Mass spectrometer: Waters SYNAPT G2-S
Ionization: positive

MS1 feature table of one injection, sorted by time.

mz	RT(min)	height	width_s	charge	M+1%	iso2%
286.218	13.27	3.2e2	20	-	-	-
459.281	13.27	3.2e2	3	-	-	-
253.064	13.27	3.2e2	3	-	-	-
159.059	13.27	3.0e2	25	-	-	-
228.227	13.27	2.9e2	5	-	-	-
125.084	13.27	2.7e2	14	-	-	-
245.222	13.27	2.4e2	4	-	-	-
219.130	13.28	5.2e2	6	-	-	-
114.095	13.28	5.1e2	55	-	-	-
203.099	13.28	4.3e2	4	-	-	-
313.273	13.28	4.0e2	8	-	-	-
220.150	13.28	3.1e2	18	-	-	-
206.098	13.28	3.1e2	30	-	-	-
860.699	13.28	3.0e2	6	-	-	-
521.332	13.28	2.8e2	8	-	-	-
793.543	13.28	2.5e2	7	-	-	-
132.048	13.28	2.4e2	5	-	-	-
705.528	13.28	5.5e2	3	1	58	-
920.742	13.28	4.7e2	10	-	-	-
864.726	13.28	3.9e2	24	-	-	-
541.330	13.28	3.7e2	7	-	-	-
700.567	13.28	3.6e2	7	-	-	-
240.055	13.28	3.5e2	4	-	-	-
250.174	13.28	3.4e2	5	-	-	-
949.789	13.28	3.2e2	8	-	-	-
592.143	13.28	2.8e2	9	-	-	-
666.031	13.28	2.6e2	7	-	-	-
89.051	13.28	2.4e2	6	-	-	-
532.393	13.28	2.3e2	4	-	-	-
429.092	13.29	4.4e2	22	-	-	-
350.254	13.29	3.7e2	15	-	-	-
703.567	13.29	3.5e2	19	-	-	-
708.580	13.29	3.2e2	6	-	-	-
788.632	13.29	2.6e2	11	-	-	-
125.074	13.30	5.7e2	25	-	-	-
596.449	13.30	4.2e2	3	-	-	-
283.076	13.30	3.2e2	11	-	-	-
226.037	13.30	2.5e2	13	-	-	-
659.359	13.30	2.4e2	7	-	-	-
214.103	13.31	4.1e2	23	-	-	-
70.057	13.31	3.9e2	41	-	-	-
225.106	13.31	3.5e2	14	-	-	-
444.336	13.31	3.5e2	10	-	-	-
816.667	13.31	3.4e2	13	-	-	-
557.299	13.31	2.6e2	6	-	-	-
684.598	13.31	2.3e2	5	-	-	-
356.073	13.32	4.8e2	3	-	-	-
691.509	13.32	3.8e2	29	-	-	-
553.399	13.32	3.8e2	16	-	-	-
282.276	13.32	3.5e2	35	-	-	-
689.549	13.32	3.0e2	14	-	-	-
686.456	13.32	2.7e2	6	-	-	-
236.163	13.33	4.9e2	58	-	-	-
687.563	13.33	3.7e2	5	-	-	-
733.561	13.33	3.7e2	22	-	-	-
601.487	13.33	3.5e2	7	-	-	-
284.232	13.33	3.4e2	4	-	-	-
657.552	13.33	3.3e2	6	-	-	-
218.135	13.33	3.2e2	18	-	-	-
742.622	13.33	3.1e2	6	-	-	-
949.803	13.33	2.9e2	3	-	-	-
366.374	13.33	2.5e2	5	-	-	-
519.343	13.34	6.0e2	10	1	37	-
150.082	13.34	4.4e2	4	-	-	-
383.333	13.34	4.2e2	2	-	-	-
285.092	13.34	4.1e2	29	-	-	-
822.675	13.34	3.8e2	12	-	-	-
165.983	13.34	3.1e2	13	-	-	-
700.581	13.34	3.1e2	7	-	-	-
152.095	13.34	3.1e2	3	-	-	-
146.991	13.34	2.6e2	4	-	-	-
215.099	13.35	4.7e2	30	-	-	-
123.059	13.35	4.2e2	24	-	-	-
691.522	13.35	3.6e2	8	-	-	-
685.457	13.35	3.3e2	11	-	-	-
488.365	13.35	3.3e2	13	-	-	-
693.476	13.35	3.1e2	8	-	-	-
832.663	13.35	2.9e2	7	-	-	-
371.103	13.35	2.8e2	5	-	-	-
921.734	13.35	2.7e2	7	-	-	-
455.313	13.35	2.7e2	7	-	-	-
373.187	13.35	2.4e2	5	-	-	-
435.203	13.35	2.3e2	10	-	-	-
189.107	13.35	5.3e2	26	-	-	-
840.319	13.35	5.1e2	7	-	-	-
170.090	13.35	5.0e2	8	-	-	-
281.096	13.35	4.6e2	13	-	-	-
377.328	13.35	4.3e2	31	-	-	-
385.349	13.35	4.2e2	9	-	-	-
610.198	13.35	4.1e2	31	-	-	-
617.468	13.35	4.1e2	4	-	-	-
397.272	13.35	3.6e2	8	-	-	-
256.127	13.35	3.4e2	4	-	-	-
532.396	13.35	3.0e2	6	-	-	-
354.286	13.35	2.8e2	36	-	-	-
905.630	13.35	2.8e2	5	-	-	-
717.532	13.35	2.5e2	6	-	-	-
677.490	13.35	2.5e2	9	-	-	-
402.361	13.36	3.8e2	3	-	-	-
169.138	13.36	3.6e2	5	-	-	-
256.258	13.36	2.8e2	8	-	-	-
761.588	13.36	2.6e2	6	-	-	-
640.558	13.36	2.5e2	6	-	-	-
647.502	13.36	2.4e2	4	-	-	-
797.186	13.36	2.3e2	11	-	-	-
569.394	13.37	5.0e2	6	-	-	-
948.767	13.37	3.8e2	6	-	-	-
658.500	13.37	3.7e2	23	-	-	-
213.107	13.37	3.1e2	9	-	-	-
453.358	13.37	2.7e2	5	-	-	-
493.396	13.37	2.6e2	10	-	-	-
482.411	13.37	2.5e2	9	-	-	-
483.376	13.40	3.4e2	16	-	-	-
778.630	13.40	3.0e2	9	-	-	-
249.179	13.40	2.9e2	16	-	-	-
93.036	13.40	2.7e2	7	-	-	-
206.134	13.42	4.5e2	56	-	-	-
684.594	13.42	3.8e2	9	-	-	-
772.638	13.42	3.4e2	9	-	-	-
595.486	13.42	2.8e2	7	-	-	-
119.053	13.42	2.4e2	7	-	-	-
328.264	13.44	2.3e2	9	-	-	-
642.531	13.46	5.1e2	9	-	-	-
233.146	13.46	4.1e2	40	-	-	-
569.377	13.46	3.4e2	20	-	-	-
776.257	13.46	2.8e2	15	-	-	-
332.330	13.46	2.7e2	9	-	-	-
777.259	13.46	2.7e2	10	-	-	-
365.137	13.46	2.5e2	10	-	-	-
612.571	13.46	5.9e2	6	1	46	-
135.059	13.46	5.6e2	47	-	-	-
174.071	13.46	3.7e2	10	-	-	-
701.431	13.46	3.6e2	41	-	-	-
396.212	13.46	3.4e2	11	-	-	-
600.459	13.46	3.0e2	6	-	-	-
146.064	13.46	2.8e2	40	-	-	-
312.325	13.46	2.6e2	7	-	-	-
174.121	13.46	2.5e2	4	-	-	-
154.126	13.46	2.5e2	11	-	-	-
200.087	13.47	5.4e2	26	-	-	-
405.264	13.47	5.1e2	10	-	-	-
383.330	13.47	4.7e2	13	-	-	-
437.292	13.47	4.2e2	5	-	-	-
385.348	13.47	3.0e2	10	-	-	-
164.074	13.47	2.6e2	13	-	-	-
138.058	13.47	2.4e2	5	-	-	-
364.316	13.47	2.4e2	5	-	-	-
105.062	13.47	2.4e2	12	-	-	-
399.253	13.49	5.8e2	6	-	-	-
295.199	13.49	4.0e2	17	-	-	-
658.488	13.49	3.9e2	15	-	-	-
219.128	13.49	3.7e2	11	-	-	-
311.292	13.49	3.6e2	19	-	-	-
585.369	13.49	3.4e2	15	-	-	-
707.530	13.49	3.2e2	8	-	-	-
83.052	13.49	3.1e2	42	-	-	-
250.174	13.49	3.0e2	15	-	-	-
154.090	13.49	3.0e2	6	-	-	-
797.185	13.49	2.6e2	3	-	-	-
167.086	13.50	4.8e2	6	-	-	-
947.414	13.50	4.3e2	9	-	-	-
537.403	13.50	4.2e2	22	-	-	-
407.336	13.50	2.7e2	3	-	-	-
218.149	13.51	4.0e2	27	-	-	-
81.037	13.51	3.7e2	40	-	-	-
678.457	13.51	3.4e2	11	-	-	-
176.100	13.51	3.2e2	10	-	-	-
255.228	13.51	3.1e2	9	-	-	-
682.570	13.51	2.9e2	5	-	-	-
529.415	13.51	2.4e2	5	-	-	-
577.382	13.51	2.4e2	6	-	-	-
658.531	13.52	6.0e2	5	-	-	-
745.613	13.52	4.3e2	13	-	-	-
744.598	13.52	4.2e2	8	-	-	-
484.261	13.52	4.0e2	22	-	-	-
350.252	13.52	4.0e2	7	-	-	-
166.090	13.52	3.4e2	16	-	-	-
702.557	13.52	3.4e2	11	-	-	-
125.063	13.52	2.4e2	5	-	-	-
733.565	13.53	4.0e2	7	1	60	-
425.330	13.53	3.8e2	12	-	-	-
702.518	13.53	3.4e2	13	-	-	-
166.127	13.53	3.1e2	8	-	-	-
577.386	13.53	2.8e2	9	-	-	-
752.617	13.53	2.6e2	9	-	-	-
160.080	13.53	2.6e2	7	-	-	-
356.287	13.53	2.6e2	12	-	-	-
164.096	13.53	2.5e2	7	-	-	-
162.082	13.53	2.4e2	5	-	-	-
152.111	13.54	5.9e2	21	-	-	-
357.239	13.54	4.7e2	16	-	-	-
840.325	13.54	3.1e2	7	-	-	-
638.534	13.54	3.0e2	8	-	-	-
501.364	13.54	2.7e2	4	-	-	-
719.539	13.55	4.9e2	12	-	-	-
457.298	13.55	4.4e2	13	-	-	-
619.404	13.55	4.3e2	11	-	-	-
485.388	13.55	3.3e2	8	-	-	-
818.387	13.55	3.1e2	66	-	-	-
593.361	13.55	3.1e2	16	-	-	-
